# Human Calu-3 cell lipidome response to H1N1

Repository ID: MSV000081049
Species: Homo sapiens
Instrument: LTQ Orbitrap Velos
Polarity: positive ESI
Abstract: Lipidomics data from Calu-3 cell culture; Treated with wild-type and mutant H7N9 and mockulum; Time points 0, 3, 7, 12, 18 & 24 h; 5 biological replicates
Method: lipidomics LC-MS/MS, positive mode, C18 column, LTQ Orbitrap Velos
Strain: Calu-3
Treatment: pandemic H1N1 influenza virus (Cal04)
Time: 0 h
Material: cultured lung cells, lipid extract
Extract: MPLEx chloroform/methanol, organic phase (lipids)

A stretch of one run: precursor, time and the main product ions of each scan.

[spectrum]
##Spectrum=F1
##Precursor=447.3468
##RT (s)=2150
#mass;Abund
141.136;66
259.109;11
284.094;10
289.236;100
293.347;10
307.234;32
319.207;10
336.258;13
387.148;23
388.967;15
391.045;31
403.375;11
405.231;15
405.917;15
416.804;16
429.333;96
430.303;56
431.119;22

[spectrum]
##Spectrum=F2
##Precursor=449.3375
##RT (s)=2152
#mass;Abund
109.073;7
179.058;14
182.986;12
198.883;7
213.266;12
295.063;8
321.233;10
331.053;10
337.208;35
348.135;8
365.012;10
371.266;11
375.343;9
389.067;59
393.069;50
421.405;10
431.324;100
432.345;47

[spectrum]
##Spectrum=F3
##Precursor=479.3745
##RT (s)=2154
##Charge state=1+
#mass;Abund
195.018;11
279.099;7
359.105;8
391.100;9
394.847;16
405.038;9
419.159;26
420.147;19
421.078;16
422.161;9
423.143;18
433.380;18
437.165;10
443.369;11
446.986;19
461.205;100
462.175;31
463.253;9

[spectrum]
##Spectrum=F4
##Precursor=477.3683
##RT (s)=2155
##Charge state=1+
#mass;Abund
346.105;7
356.110;8
362.917;8
365.219;14
401.285;8
403.280;14
413.750;10
415.676;7
417.255;10
418.359;12
432.395;16
433.072;9
435.182;10
436.146;11
441.454;16
459.471;100
460.346;83
468.762;22

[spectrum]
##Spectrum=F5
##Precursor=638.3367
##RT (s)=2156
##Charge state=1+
#mass;Abund
578.353;6
581.231;17
582.284;100
620.464;11
621.323;65

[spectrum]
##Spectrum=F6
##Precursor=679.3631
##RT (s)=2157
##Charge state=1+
#mass;Abund
393.207;16
471.863;18
495.005;18
525.383;18
526.335;16
561.287;26
579.119;24
591.251;20
618.977;51
619.758;46
620.882;38
634.916;27
637.166;28
660.664;25
661.446;43
662.501;100
663.596;16
669.987;16

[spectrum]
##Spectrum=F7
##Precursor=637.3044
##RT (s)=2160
#mass;Abund
525.221;5
581.239;100
619.472;4

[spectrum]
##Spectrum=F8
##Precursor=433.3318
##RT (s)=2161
#mass;Abund
98.984;100
149.023;5
208.953;25
210.950;32
212.946;4
320.918;7
322.916;5

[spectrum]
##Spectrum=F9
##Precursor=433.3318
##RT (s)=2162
#mass;Abund
126.911;5
141.072;6
208.888;9
210.869;10
275.081;7
289.104;6
293.107;15
307.176;5
318.928;12
320.854;100
321.866;5
322.873;87
415.281;5

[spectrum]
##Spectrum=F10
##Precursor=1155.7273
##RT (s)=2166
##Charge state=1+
#mass;Abund
567.398;34
862.541;37
867.809;64
946.132;71
986.145;100
994.499;40
995.639;51
1027.436;37
1031.517;40
1041.496;44
1057.443;37
1075.564;95
1097.639;74
1102.993;42
1110.867;42
1124.989;52
1127.064;43
1149.538;75

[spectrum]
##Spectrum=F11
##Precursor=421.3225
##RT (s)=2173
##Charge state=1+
#mass;Abund
127.091;26
149.010;17
209.105;13
261.141;15
262.174;12
263.104;21
275.183;25
276.223;27
277.121;52
291.226;18
295.155;37
321.286;12
361.136;37
363.024;21
380.048;12
385.383;13
403.267;100
404.338;18

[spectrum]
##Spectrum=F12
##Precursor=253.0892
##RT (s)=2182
#mass;Abund
125.065;7
133.064;7
165.165;9
169.007;8
171.036;6
174.965;12
177.001;14
193.043;42
195.051;52
196.153;5
197.179;9
207.214;13
211.068;89
217.136;22
225.154;10
235.181;100
236.269;6

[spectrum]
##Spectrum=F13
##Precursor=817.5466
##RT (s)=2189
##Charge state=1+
#mass;Abund
380.342;28
433.254;38
505.237;100
507.192;18
574.478;17
623.734;19
643.485;21
688.462;61
730.505;28
742.383;26
744.671;27
757.608;25
758.656;52
760.906;22
781.735;16
794.699;23
799.546;74
800.586;29

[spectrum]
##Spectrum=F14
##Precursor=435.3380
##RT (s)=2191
#mass;Abund
98.984;100
208.953;11
210.950;37
212.947;12
322.915;5
435.343;66

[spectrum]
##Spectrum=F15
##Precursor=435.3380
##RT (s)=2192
#mass;Abund
127.113;5
211.033;10
277.148;4
294.161;7
295.177;10
309.127;7
320.906;33
322.906;100
323.928;5
324.858;35
417.397;16
418.245;5

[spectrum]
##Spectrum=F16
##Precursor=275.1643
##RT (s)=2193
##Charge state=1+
#mass;Abund
135.098;20
163.193;8
173.178;14
191.035;9
214.252;9
219.126;9
229.173;25
257.216;100

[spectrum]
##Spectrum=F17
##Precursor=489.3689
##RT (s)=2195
#mass;Abund
133.085;77
138.927;59
195.036;100
377.211;87
429.181;53
433.277;88
439.316;63
461.898;57

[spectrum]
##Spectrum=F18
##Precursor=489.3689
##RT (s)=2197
#mass;Abund
192.831;10
279.086;14
307.210;15
377.283;28
401.047;34
402.120;11
403.764;27
415.734;22
429.213;56
431.333;35
433.351;93
445.385;15
453.428;25
459.024;22
471.429;100
472.374;50
473.333;12
480.885;79

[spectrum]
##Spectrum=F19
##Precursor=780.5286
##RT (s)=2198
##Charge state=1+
#mass;Abund
184.008;10
500.547;5
540.428;5
562.304;6
592.842;4
597.348;15
639.719;6
684.419;5
720.343;32
721.435;100
722.593;5
724.391;9
736.290;11
748.362;12
752.365;11
754.540;4
759.106;6
762.462;9

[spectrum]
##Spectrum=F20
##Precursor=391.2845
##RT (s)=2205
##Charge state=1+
#mass;Abund
113.078;34
148.985;96
167.083;17
251.041;4
261.061;31
278.346;7
279.121;100
289.222;6
373.422;16

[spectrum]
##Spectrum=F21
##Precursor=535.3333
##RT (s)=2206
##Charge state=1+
#mass;Abund
367.145;12
423.208;100
479.270;25

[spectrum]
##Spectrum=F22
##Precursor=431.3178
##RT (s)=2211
#mass;Abund
98.984;100
125.132;5
149.023;10
208.953;45
210.950;21
318.921;4
320.919;8

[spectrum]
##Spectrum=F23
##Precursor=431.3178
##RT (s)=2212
#mass;Abund
208.916;10
211.065;6
318.885;46
320.934;100
321.888;8
375.164;6

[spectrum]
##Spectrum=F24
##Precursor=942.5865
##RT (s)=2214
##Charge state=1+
#mass;Abund
533.232;18
682.302;19
714.550;23
722.471;39
784.532;49
806.700;23
821.670;20
841.545;27
844.700;21
855.677;28
857.394;37
882.484;34
883.484;20
898.156;48
904.431;27
905.685;25
924.496;100
925.766;30

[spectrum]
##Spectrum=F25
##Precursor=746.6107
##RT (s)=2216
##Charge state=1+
#mass;Abund
183.976;100
364.254;6
383.280;7
547.448;6
728.619;14
729.539;8

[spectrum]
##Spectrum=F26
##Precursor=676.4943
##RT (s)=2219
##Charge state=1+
#mass;Abund
183.997;100
618.314;4
658.257;8
659.455;4

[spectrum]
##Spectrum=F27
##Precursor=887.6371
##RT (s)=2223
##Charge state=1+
#mass;Abund
455.395;100
504.521;7
557.179;6
605.517;10
697.570;8
718.605;6
731.562;7
800.649;13
802.983;8
813.599;22
828.020;11
829.522;6
851.516;11
852.656;8
856.506;8
869.441;41
870.239;10
871.422;8

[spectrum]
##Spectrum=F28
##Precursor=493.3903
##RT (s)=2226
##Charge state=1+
#mass;Abund
270.162;7
285.255;7
303.174;5
327.241;7
333.681;5
352.149;5
392.926;9
433.143;37
435.262;6
447.400;13
448.753;6
452.129;7
453.653;6
457.505;15
465.994;8
475.293;100
476.375;19
484.330;10

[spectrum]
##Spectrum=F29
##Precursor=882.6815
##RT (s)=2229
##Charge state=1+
#mass;Abund
118.034;6
184.007;6
184.073;100
225.947;5
264.861;5
283.018;43
305.980;15
309.195;6
330.808;5
406.115;6
409.114;5
465.381;6
508.796;5
512.997;5
808.416;9
824.484;23

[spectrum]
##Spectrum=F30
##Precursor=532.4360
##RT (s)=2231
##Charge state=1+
#mass;Abund
406.154;5
432.348;6
433.308;91
447.152;6
470.968;5
472.130;12
473.355;13
474.188;12
487.702;10
488.855;14
496.359;9
497.281;11
502.020;7
513.620;8
514.475;53
515.350;100
516.296;6
523.977;12

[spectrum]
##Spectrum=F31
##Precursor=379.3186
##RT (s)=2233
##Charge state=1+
#mass;Abund
117.010;30
149.095;26
153.169;41
209.203;15
216.844;34
268.203;45
282.277;85
295.212;19
307.200;32
308.146;37
309.188;30
318.699;22
320.231;28
335.932;23
337.306;20
352.113;25
361.249;39
362.227;100

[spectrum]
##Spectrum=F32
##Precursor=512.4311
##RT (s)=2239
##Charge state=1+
#mass;Abund
312.233;100
452.450;80
494.333;4
495.466;11

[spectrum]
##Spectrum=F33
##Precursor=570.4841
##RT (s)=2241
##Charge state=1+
#mass;Abund
315.321;6
353.281;5
371.211;49
425.305;6
471.790;4
510.356;5
511.151;6
512.423;11
513.310;4
522.750;4
526.103;5
526.922;10
528.134;5
543.929;4
552.351;44
553.428;100
560.731;8
562.069;23

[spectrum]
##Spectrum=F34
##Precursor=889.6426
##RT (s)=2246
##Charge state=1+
#mass;Abund
287.050;13
455.304;65
456.424;100
457.427;41
506.194;9
704.818;28
716.245;12
802.610;32
803.601;17
804.909;18
807.524;17
828.073;22
829.281;31
845.420;13
846.181;17
854.753;19
857.549;12
871.544;43

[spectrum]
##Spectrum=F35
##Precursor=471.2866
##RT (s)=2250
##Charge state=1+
#mass;Abund
271.190;44
319.300;7
330.291;5
341.380;8
363.253;6
378.790;13
387.232;15
393.426;7
394.256;5
409.384;8
411.185;32
412.233;6
427.133;15
435.668;7
452.439;6
453.447;100
454.286;13
462.523;6

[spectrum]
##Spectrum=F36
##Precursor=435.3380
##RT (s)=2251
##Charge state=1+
#mass;Abund
98.984;100
149.023;34
150.026;30
151.027;11
208.953;4
210.950;18
212.948;6
276.880;4
331.169;4
351.263;4
433.326;5

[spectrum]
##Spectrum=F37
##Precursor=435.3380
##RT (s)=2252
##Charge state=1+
#mass;Abund
85.120;11
127.028;19
128.079;20
142.052;24
275.090;8
276.174;27
277.165;37
290.161;30
291.179;31
294.154;16
295.195;23
308.093;11
309.269;17
321.008;26
322.877;100
323.840;11
324.903;23
417.339;35

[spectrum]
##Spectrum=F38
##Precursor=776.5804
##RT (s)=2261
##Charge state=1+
#mass;Abund
184.005;100
758.587;40

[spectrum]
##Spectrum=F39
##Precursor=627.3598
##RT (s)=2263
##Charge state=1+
#mass;Abund
237.216;13
298.188;16
341.348;100
420.462;11
449.274;17
481.563;15
529.225;13
541.045;26
563.793;14
567.273;31
569.037;39
583.112;14
584.939;29
605.741;10
609.502;89
610.420;22
611.250;14
615.626;14

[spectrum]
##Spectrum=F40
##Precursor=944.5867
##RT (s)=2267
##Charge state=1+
#mass;Abund
302.929;29
588.147;58
617.266;22
684.465;70
702.608;29
775.612;23
782.588;47
798.281;38
859.521;37
884.684;40
885.588;43
900.870;24
904.065;21
914.248;38
916.113;22
923.368;27
926.374;100
927.685;48

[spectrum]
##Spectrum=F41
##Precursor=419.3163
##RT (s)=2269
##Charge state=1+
#mass;Abund
132.862;5
137.071;7
265.143;12
270.309;22
275.140;22
281.195;13
293.183;9
322.347;15
360.315;7
363.155;12
369.854;21
389.934;16
401.351;27
419.320;100

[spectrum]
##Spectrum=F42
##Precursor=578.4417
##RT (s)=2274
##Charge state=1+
#mass;Abund
239.136;10
265.284;15
312.356;28
489.960;11
517.745;14
518.399;46
519.396;37
520.296;13
521.335;8
532.718;14
534.220;13
535.276;10
537.422;9
543.233;13
560.444;100
561.358;80
569.269;10
570.078;9

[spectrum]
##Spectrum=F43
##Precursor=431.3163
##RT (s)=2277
#mass;Abund
98.984;100
208.953;30
210.950;17
320.919;5

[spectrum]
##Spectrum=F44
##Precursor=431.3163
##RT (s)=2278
#mass;Abund
208.921;10
210.809;5
219.096;7
223.026;6
311.310;9
318.975;51
319.853;14
320.891;100
321.996;12
341.270;7
341.990;7
342.987;37
359.198;7
375.136;6
385.291;4
395.157;17
413.196;16

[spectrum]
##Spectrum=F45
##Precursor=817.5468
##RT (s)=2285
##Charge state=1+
#mass;Abund
108.905;10
136.112;11
165.850;8
184.073;100
221.135;7
242.944;8
352.699;9
383.063;8
461.203;15
479.209;12
522.901;8
599.379;17

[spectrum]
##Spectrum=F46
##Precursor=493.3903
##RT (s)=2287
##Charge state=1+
#mass;Abund
327.260;9
329.168;7
349.226;70
381.378;6
395.305;6
397.245;7
405.424;7
407.718;7
433.263;22
434.369;10
435.414;6
437.013;7
447.176;7
448.419;7
451.520;13
457.453;13
475.250;100
479.917;7

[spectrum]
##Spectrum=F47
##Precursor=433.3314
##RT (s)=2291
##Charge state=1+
#mass;Abund
85.115;21
99.116;10
127.138;56
141.074;62
149.084;5
275.158;78
289.145;100
293.192;25
307.193;26

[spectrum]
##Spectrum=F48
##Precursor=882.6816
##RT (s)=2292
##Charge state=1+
#mass;Abund
282.997;29
284.077;22
505.301;22
621.474;40
622.538;96
646.426;21
694.849;25
734.539;25
760.123;25
763.439;27
765.145;28
792.845;28
795.373;24
801.917;47
804.594;25
823.661;21
864.612;100
865.614;75

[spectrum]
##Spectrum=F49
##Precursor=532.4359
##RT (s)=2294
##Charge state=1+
#mass;Abund
346.239;5
406.231;4
433.385;100
451.764;6
472.416;10
474.023;6
479.469;6
487.351;13
514.521;36
515.520;62
523.503;6
524.116;5

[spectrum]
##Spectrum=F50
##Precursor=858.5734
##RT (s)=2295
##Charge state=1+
#mass;Abund
184.045;80
185.085;28
283.056;65
503.302;29
504.441;34
505.417;64
560.383;27
565.374;24
573.465;23
598.686;28
673.526;23
700.629;30
771.616;74
799.612;42
828.117;31
840.529;100
841.565;89
849.485;32

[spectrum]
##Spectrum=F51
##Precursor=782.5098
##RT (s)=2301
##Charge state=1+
#mass;Abund
184.073;22
219.174;100
260.164;43
303.170;18
346.175;19

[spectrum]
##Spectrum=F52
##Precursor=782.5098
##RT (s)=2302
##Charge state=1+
#mass;Abund
183.979;6
219.172;6
260.153;33
303.207;9
346.126;33
564.312;100
599.528;5
723.552;25
764.497;4

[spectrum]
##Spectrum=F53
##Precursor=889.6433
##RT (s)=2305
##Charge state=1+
#mass;Abund
455.323;58
456.318;100
457.287;57
871.431;8

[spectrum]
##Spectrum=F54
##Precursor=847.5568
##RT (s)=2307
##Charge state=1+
#mass;Abund
97.065;6
132.050;6
184.073;31
195.080;6
205.158;18
219.174;100
251.184;5
280.971;8
298.992;8
311.257;8
334.174;10
362.966;5
386.889;5
465.839;5
552.346;9
584.713;6
693.417;7
721.201;7

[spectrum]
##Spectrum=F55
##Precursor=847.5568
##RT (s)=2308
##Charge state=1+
#mass;Abund
219.200;15
299.001;16
468.332;15
508.281;16
509.413;13
517.329;14
552.368;63
553.125;7
593.711;6
662.551;20
703.611;8
749.693;7
762.499;6
763.263;6
770.642;100
788.453;12
789.887;7
829.478;25

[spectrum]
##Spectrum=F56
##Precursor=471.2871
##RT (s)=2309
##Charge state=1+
#mass;Abund
165.109;9
227.184;7
250.040;9
255.145;7
271.305;30
283.260;7
297.276;11
383.220;13
385.869;10
411.115;31
412.234;23
413.428;8
415.279;20
425.444;12
428.184;32
430.003;9
453.429;100
454.433;42

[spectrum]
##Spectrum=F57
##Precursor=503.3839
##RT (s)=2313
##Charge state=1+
#mass;Abund
221.134;7
281.093;43
309.301;7
323.282;6
367.381;7
377.274;34
415.144;12
425.389;10
429.306;6
433.169;17
443.324;20
445.319;13
447.306;14
467.103;8
467.792;10
471.760;13
485.381;100
486.450;87

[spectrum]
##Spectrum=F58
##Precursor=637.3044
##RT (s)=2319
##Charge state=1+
#mass;Abund
581.268;100

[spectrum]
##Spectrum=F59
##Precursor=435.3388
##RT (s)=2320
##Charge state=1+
#mass;Abund
98.984;100
149.023;44
150.026;30
151.028;16
210.949;19
212.946;6
433.327;11

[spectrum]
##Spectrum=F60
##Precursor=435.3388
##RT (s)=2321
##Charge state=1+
#mass;Abund
85.099;13
127.100;30
128.125;21
142.076;30
143.175;13
210.880;18
274.965;14
276.166;53
277.098;55
289.241;27
290.169;45
291.145;52
308.349;7
309.246;16
320.953;24
322.909;100
324.890;43
417.428;14

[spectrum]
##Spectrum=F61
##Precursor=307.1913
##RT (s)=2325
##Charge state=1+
#mass;Abund
141.127;30
148.960;100
167.003;54
289.172;37

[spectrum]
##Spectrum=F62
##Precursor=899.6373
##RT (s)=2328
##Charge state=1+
#mass;Abund
455.470;25
467.299;100
589.617;26
639.440;49
645.141;15
659.494;24
707.379;21
720.606;15
779.496;16
797.573;26
811.758;22
817.628;20
839.563;39
840.569;26
856.670;18
881.548;68
882.556;37
891.346;14

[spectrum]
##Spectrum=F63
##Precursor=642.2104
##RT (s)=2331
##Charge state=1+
#mass;Abund
284.759;4
303.992;4
361.238;100
558.021;5
559.897;4
584.205;14
606.472;5
621.352;8
623.613;10
624.519;6
625.621;15

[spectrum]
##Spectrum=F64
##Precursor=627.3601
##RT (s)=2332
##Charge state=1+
#mass;Abund
253.984;11
287.160;11
341.382;100
397.282;13
424.422;22
450.992;18
501.120;22
538.974;29
542.112;14
558.634;14
567.140;20
569.043;41
574.679;11
584.888;62
591.465;16
597.437;16
609.352;79
619.067;11

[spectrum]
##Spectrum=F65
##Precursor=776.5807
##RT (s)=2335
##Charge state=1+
#mass;Abund
183.946;100
184.882;4
591.638;7
716.612;7
758.658;36
759.666;7

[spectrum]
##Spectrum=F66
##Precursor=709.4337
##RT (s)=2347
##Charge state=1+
#mass;Abund
184.183;20
340.129;15
360.356;18
386.276;23
453.410;23
482.382;31
521.640;14
529.647;16
546.748;17
563.638;27
583.220;24
609.826;23
648.889;19
650.549;88
674.370;15
679.316;17
691.501;73
692.562;100

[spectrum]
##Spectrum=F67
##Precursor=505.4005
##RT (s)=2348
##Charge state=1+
#mass;Abund
151.142;8
221.050;7
265.290;7
281.130;12
283.281;15
375.107;6
417.227;7
441.413;5
445.389;38
449.382;6
460.454;6
463.216;8
469.467;5
477.394;13
487.398;100
488.349;78
489.143;15
496.569;24

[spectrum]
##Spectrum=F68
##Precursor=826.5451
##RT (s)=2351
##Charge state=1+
#mass;Abund
184.028;55
470.372;11
490.470;13
498.328;9
508.528;12
543.422;11
606.446;20
619.706;11
641.631;15
646.427;24
725.436;13
752.438;17
766.960;11
767.755;36
780.609;11
808.633;100
809.684;16
817.967;16

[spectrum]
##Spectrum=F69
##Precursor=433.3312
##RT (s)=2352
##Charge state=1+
#mass;Abund
85.083;14
99.108;9
127.039;39
141.052;43
148.993;11
275.052;100
289.061;92
293.148;16
307.227;15

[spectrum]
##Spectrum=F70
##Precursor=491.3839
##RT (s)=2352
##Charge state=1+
#mass;Abund
159.064;14
233.141;28
239.184;15
252.097;14
295.126;13
307.367;14
317.160;33
347.250;24
365.270;19
397.205;14
411.993;13
433.147;34
446.336;68
450.814;16
455.172;16
461.209;13
473.459;100
474.359;21

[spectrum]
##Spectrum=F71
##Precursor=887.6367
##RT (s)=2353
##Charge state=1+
#mass;Abund
455.297;100
456.139;5
827.594;9
855.438;13
869.656;11

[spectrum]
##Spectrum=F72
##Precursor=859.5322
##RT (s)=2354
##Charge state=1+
#mass;Abund
106.860;6
116.974;5
150.859;5
175.894;5
184.073;100
185.077;6
192.207;5
283.018;50
284.023;16
313.272;14
326.952;5
381.451;5
458.347;5
472.678;6
478.032;5
478.253;5
575.492;5
792.366;5

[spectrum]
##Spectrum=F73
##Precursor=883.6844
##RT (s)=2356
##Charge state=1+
#mass;Abund
184.073;7
265.008;4
283.019;100
284.022;33
285.023;22
313.274;5
314.277;5
601.509;10
622.486;4
623.491;15

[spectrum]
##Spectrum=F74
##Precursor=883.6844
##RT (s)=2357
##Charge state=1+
#mass;Abund
282.936;21
284.019;7
284.937;4
601.570;7
621.579;21
622.499;34
623.505;100
